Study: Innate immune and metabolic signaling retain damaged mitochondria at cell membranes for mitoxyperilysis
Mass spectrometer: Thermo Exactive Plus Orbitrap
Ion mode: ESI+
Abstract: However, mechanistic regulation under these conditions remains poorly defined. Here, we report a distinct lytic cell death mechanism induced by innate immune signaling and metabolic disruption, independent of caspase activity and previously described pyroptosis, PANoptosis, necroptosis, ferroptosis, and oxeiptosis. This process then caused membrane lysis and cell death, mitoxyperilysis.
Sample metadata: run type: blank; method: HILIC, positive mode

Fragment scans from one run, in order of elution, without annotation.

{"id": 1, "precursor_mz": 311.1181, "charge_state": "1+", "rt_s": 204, "mz_values": [57.070,69.070,147.080,148.084,163.039,164.042,165.043,251.070,252.073,253.076], "intensity_values": [40,39,97,63,312,477,296,137,303,999]}

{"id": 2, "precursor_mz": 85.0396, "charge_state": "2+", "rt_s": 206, "mz_values": [85.040,85.076], "intensity_values": [999,43]}

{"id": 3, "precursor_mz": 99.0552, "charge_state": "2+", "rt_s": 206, "mz_values": [54.034,55.037,55.055,56.050,57.045,58.029,58.053,58.065,71.049,71.060,72.044,79.054,81.045,81.070,82.042,82.048,82.065,91.622,99.055], "intensity_values": [22,21,7,146,265,340,35,85,29,32,191,10,21,30,20,138,168,7,999]}

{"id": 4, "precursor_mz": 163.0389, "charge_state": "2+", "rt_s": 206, "mz_values": [54.034,55.055,57.070,81.045,82.053,83.086,89.060,101.096,107.070,121.029,121.076,122.047,122.071,123.079,136.087,140.082,163.039,179.292], "intensity_values": [999,147,449,740,44,30,429,83,32,74,36,41,708,76,89,24,810,23]}

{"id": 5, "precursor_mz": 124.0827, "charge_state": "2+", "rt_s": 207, "mz_values": [82.053,83.024,83.056,83.060], "intensity_values": [260,233,410,999]}

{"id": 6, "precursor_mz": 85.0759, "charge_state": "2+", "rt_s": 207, "mz_values": [58.065,68.050,85.076], "intensity_values": [135,398,999]}

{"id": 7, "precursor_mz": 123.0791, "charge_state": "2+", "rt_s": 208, "mz_values": [82.053,123.080], "intensity_values": [999,89]}

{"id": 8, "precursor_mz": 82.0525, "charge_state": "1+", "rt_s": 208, "mz_values": [50.034,54.034,55.038,82.053], "intensity_values": [136,212,999,785]}

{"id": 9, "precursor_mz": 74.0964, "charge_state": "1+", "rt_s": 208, "mz_values": [56.050,74.096], "intensity_values": [6,999]}

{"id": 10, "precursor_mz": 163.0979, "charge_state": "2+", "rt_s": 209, "mz_values": [54.034,55.055,57.070,81.045,82.053,83.085,89.060,95.060,98.071,101.096,107.070,121.028,122.071,123.079,136.087,140.082,163.098], "intensity_values": [999,96,302,871,60,28,266,24,21,59,29,26,644,110,57,27,456]}

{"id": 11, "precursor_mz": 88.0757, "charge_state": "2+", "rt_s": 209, "mz_values": [60.045,70.065,71.069,72.998,88.076], "intensity_values": [14,236,5,14,999]}

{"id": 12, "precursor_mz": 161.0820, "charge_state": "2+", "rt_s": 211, "mz_values": [52.018,54.034,67.029,68.050,69.045,79.029,87.044,92.049,93.045,94.040,94.052,95.060,96.044,105.045,105.070,107.060,108.056,119.060,119.085,120.056,121.063,133.065,134.071,135.066,138.066,144.056,152.294,161.082], "intensity_values": [20,16,53,215,14,219,28,22,339,14,13,83,68,13,17,22,19,83,14,607,240,13,203,21,14,22,13,999]}
